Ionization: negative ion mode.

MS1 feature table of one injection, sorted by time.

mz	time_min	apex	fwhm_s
99.009	0.11	2.6e5	11
116.929	0.21	3.9e5	23
195.906	0.21	1.0e5	22
273.883	0.21	5.4e4	16
117.929	0.21	4.5e4	22
99.009	0.42	3.0e5	11
147.030	0.47	2.0e5	23
111.009	0.55	2.3e5	8
99.009	0.58	3.1e5	8
76.970	0.63	1.5e5	53
99.009	0.65	3.1e5	5
111.009	0.65	2.4e5	14
147.030	0.73	2.1e5	6
99.009	0.81	3.3e5	20
147.030	0.89	2.0e5	9
111.009	0.91	2.5e5	12
147.030	1.02	2.0e5	9
99.009	1.12	2.9e5	5
111.009	1.12	2.3e5	8
111.009	1.22	2.2e5	9
254.016	1.40	4.8e4	13
907.538	1.40	4.6e4	6
883.542	1.43	5.5e5	12
747.523	1.43	3.2e5	8
810.535	1.43	3.1e5	9
786.536	1.43	2.6e5	12
836.553	1.43	2.4e5	9
834.534	1.43	2.0e5	11
865.511	1.43	1.3e5	9
812.550	1.43	1.3e5	11
98.398	1.43	1.2e5	11
857.527	1.43	1.2e5	14
819.524	1.43	1.1e5	9
861.558	1.43	1.0e5	14
775.557	1.43	9.9e4	12
867.525	1.43	9.4e4	9
534.303	1.43	8.9e4	12
774.546	1.43	8.0e4	12
745.508	1.43	7.2e4	9
841.511	1.43	6.8e4	9
773.542	1.43	6.5e4	8
98.510	1.43	6.3e4	11
843.525	1.43	6.1e4	8
769.510	1.43	6.0e4	8
465.305	1.43	5.9e4	8
869.539	1.43	5.9e4	8
821.538	1.43	5.8e4	6
911.572	1.43	5.1e4	9
808.519	1.43	4.5e4	9
797.539	1.43	4.4e4	8
871.546	1.43	4.4e4	6
98.396	1.43	4.2e4	9
795.525	1.43	4.1e4	8
393.770	1.45	5.6e4	11
748.535	1.46	3.6e5	38
484.306	1.46	2.6e5	14
760.521	1.46	2.1e5	12
838.569	1.46	1.7e5	12
746.517	1.46	9.5e4	23
776.565	1.46	9.5e4	18
863.573	1.46	6.4e4	11
720.502	1.46	4.2e4	23
626.275	1.47	2.0e5	11
456.275	1.47	6.0e4	15
473.284	1.47	5.0e4	14
722.518	1.48	5.3e5	44
764.530	1.48	4.9e5	36
750.552	1.48	4.5e5	56
742.544	1.48	2.6e5	57
434.310	1.48	1.1e5	14
945.364	1.48	8.1e4	14
893.582	1.48	7.3e4	33
697.297	1.48	7.2e4	12
328.287	1.48	6.7e4	9
85.174	1.48	4.1e4	20
312.291	1.50	2.6e5	13
339.201	1.51	1.7e5	16
894.593	1.51	1.2e5	33
896.609	1.51	1.2e5	36
738.514	1.51	1.2e5	38
716.529	1.51	9.9e4	62
284.260	1.51	9.6e4	12
326.189	1.51	8.9e4	14
740.528	1.51	7.0e4	39
714.513	1.51	7.0e4	50
762.517	1.51	5.9e4	20
671.468	1.51	4.5e4	21
914.560	1.51	4.5e4	23
828.581	1.53	2.0e5	42
854.600	1.53	1.5e5	42
866.563	1.53	1.4e5	35
826.566	1.53	1.3e5	41
832.577	1.53	9.5e4	36
834.592	1.53	6.6e4	45
807.566	1.53	6.0e4	33
804.582	1.53	6.0e4	54
916.576	1.53	5.7e4	24
918.593	1.53	5.2e4	30
265.148	1.55	1.5e5	12
298.944	1.55	1.1e5	6
297.154	1.55	1.0e5	12
313.079	1.55	6.8e4	15
269.249	1.55	5.5e4	16
303.234	1.55	4.3e4	12
375.249	1.56	4.4e5	17
325.185	1.56	4.1e5	15
311.169	1.56	3.6e5	11
281.249	1.56	3.2e5	18
844.578	1.56	2.9e5	44
369.981	1.56	2.0e5	9
447.135	1.56	1.6e5	16
892.578	1.56	1.5e5	27
840.548	1.56	1.4e5	27
856.614	1.56	9.8e4	50
806.598	1.56	9.3e4	56
816.546	1.56	9.3e4	26
778.571	1.56	8.8e4	53
253.218	1.56	8.8e4	17
536.505	1.56	8.1e4	15
294.983	1.56	7.7e4	13
91.178	1.56	7.5e4	26
890.562	1.56	7.3e4	27
282.281	1.56	6.9e4	17
852.585	1.56	6.8e4	24
673.486	1.56	6.1e4	39
698.563	1.56	6.1e4	22
850.617	1.56	4.8e4	57
94.069	1.56	4.4e4	14
388.156	1.57	1.1e5	18
279.234	1.57	4.1e4	14
790.532	1.58	1.0e5	32
241.218	1.58	9.5e4	16
227.202	1.61	1.8e5	41
239.060	1.61	1.2e5	23
699.501	1.61	7.0e4	42
807.601	1.61	5.0e4	51
779.573	1.61	4.3e4	24
299.202	1.62	3.5e5	40
301.218	1.63	2.8e5	38
248.081	1.63	9.3e4	17
529.277	1.63	6.3e4	20
791.533	1.63	6.1e4	15
223.029	1.63	5.9e4	24
294.180	1.63	5.9e4	45
814.530	1.63	4.8e4	29
255.228	1.63	4.5e4	12
130.931	1.63	4.2e4	105
211.134	1.63	3.9e4	42
269.140	1.66	2.4e5	15
806.561	1.66	1.1e5	45
528.274	1.67	2.1e5	27
556.307	1.67	4.6e4	15
761.554	1.68	7.2e4	32
860.618	1.71	1.2e5	48
616.475	1.73	6.2e4	42
736.534	1.73	4.6e4	56
165.041	1.76	2.0e5	63
582.343	1.76	5.4e4	32
556.328	1.78	7.7e4	33
584.359	1.78	1.3e5	32
700.534	1.86	4.9e4	59
790.557	1.88	4.9e4	36
849.614	1.93	1.6e5	60
205.160	1.93	1.4e5	56
745.562	1.93	8.6e4	71
744.559	1.98	1.8e5	85
185.155	1.98	6.7e4	54
171.139	2.06	4.2e5	45
313.182	2.06	2.0e5	27
316.201	2.06	1.7e5	36
270.208	2.06	4.7e4	26
220.179	2.08	5.1e4	7
333.208	2.13	4.0e5	34
289.102	2.13	3.0e5	36
317.213	2.13	2.9e5	30
329.177	2.13	2.6e5	33
498.290	2.13	6.5e4	24
331.192	2.13	5.3e5	30
347.187	2.13	2.6e5	27
275.166	2.13	1.8e5	20
465.107	2.13	1.7e5	25
193.053	2.13	1.6e5	35
335.088	2.13	5.8e4	35
226.182	2.13	5.3e4	45
464.110	2.13	4.9e4	18
299.166	2.13	4.6e4	20
149.097	2.16	5.8e4	29
290.106	2.16	5.3e4	34
361.166	2.18	4.0e4	32
228.161	2.18	3.3e5	21
335.224	2.20	2.0e5	22
363.182	2.20	1.1e5	36
348.191	2.20	4.8e4	33
481.101	2.21	4.0e5	22
453.108	2.21	1.1e5	30
480.105	2.21	9.5e4	21
171.103	2.21	9.5e4	68
289.145	2.21	8.5e4	46
273.150	2.21	8.5e4	18
194.045	2.21	6.3e4	39
